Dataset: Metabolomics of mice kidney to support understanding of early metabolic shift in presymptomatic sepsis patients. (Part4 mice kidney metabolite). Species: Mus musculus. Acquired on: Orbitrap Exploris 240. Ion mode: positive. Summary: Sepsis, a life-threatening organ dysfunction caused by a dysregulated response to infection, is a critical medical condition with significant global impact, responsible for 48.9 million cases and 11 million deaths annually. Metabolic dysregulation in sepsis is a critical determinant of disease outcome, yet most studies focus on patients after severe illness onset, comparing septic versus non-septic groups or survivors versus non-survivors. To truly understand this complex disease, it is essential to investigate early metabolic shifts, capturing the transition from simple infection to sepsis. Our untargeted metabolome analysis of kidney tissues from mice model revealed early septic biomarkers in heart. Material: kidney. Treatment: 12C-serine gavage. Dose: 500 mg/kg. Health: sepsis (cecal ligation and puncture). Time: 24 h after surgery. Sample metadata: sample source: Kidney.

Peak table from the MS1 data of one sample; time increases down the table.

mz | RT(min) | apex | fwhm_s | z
614.807 | 5.96 | 3.8e5 | 3 | 2
486.304 | 5.96 | 3.7e5 | 4 | -
579.325 | 5.96 | 3.2e5 | 3 | -
698.709 | 5.96 | 3.1e5 | 3 | -
361.198 | 5.97 | 1.7e6 | 3 | 1
199.144 | 5.97 | 1.6e6 | 3 | -
310.174 | 5.97 | 1.5e6 | 3 | -
580.692 | 5.97 | 1.1e6 | 3 | 3
657.321 | 5.97 | 4.3e5 | 3 | -
550.325 | 5.97 | 4.0e5 | 3 | 3
426.235 | 5.97 | 3.8e5 | 3 | -
344.228 | 5.97 | 2.6e5 | 3 | -
503.319 | 5.97 | 2.4e5 | 3 | -
246.145 | 5.98 | 1.2e6 | 3 | -
283.126 | 5.98 | 9.8e5 | 3 | -
831.421 | 5.98 | 9.8e5 | 4 | 1
473.572 | 5.98 | 8.0e5 | 3 | 3
425.251 | 5.98 | 5.8e5 | 3 | -
293.190 | 5.98 | 5.7e5 | 3 | 2
709.855 | 5.98 | 5.5e5 | 4 | 2
460.276 | 5.98 | 5.4e5 | 3 | -
853.403 | 5.98 | 4.9e5 | 4 | 1
406.244 | 5.98 | 4.4e5 | 2 | -
185.128 | 5.98 | 4.2e5 | 2 | -
268.127 | 5.98 | 4.0e5 | 3 | -
325.139 | 5.98 | 3.4e5 | 3 | -
197.128 | 5.98 | 3.3e5 | 3 | -
585.372 | 5.98 | 3.1e5 | 3 | -
165.112 | 5.98 | 2.4e5 | 3 | -
335.188 | 5.99 | 6.9e5 | 3 | -
332.218 | 5.99 | 6.8e5 | 3 | -
658.341 | 5.99 | 6.6e5 | 3 | 3
542.293 | 5.99 | 5.6e5 | 4 | 1
722.053 | 5.99 | 5.5e5 | 3 | 3
601.335 | 5.99 | 5.0e5 | 4 | 1
542.042 | 5.99 | 4.5e5 | 3 | -
444.293 | 5.99 | 4.2e5 | 5 | -
290.171 | 5.99 | 3.1e5 | 5 | -
488.757 | 5.99 | 3.0e5 | 3 | -
333.143 | 5.99 | 2.7e5 | 3 | -
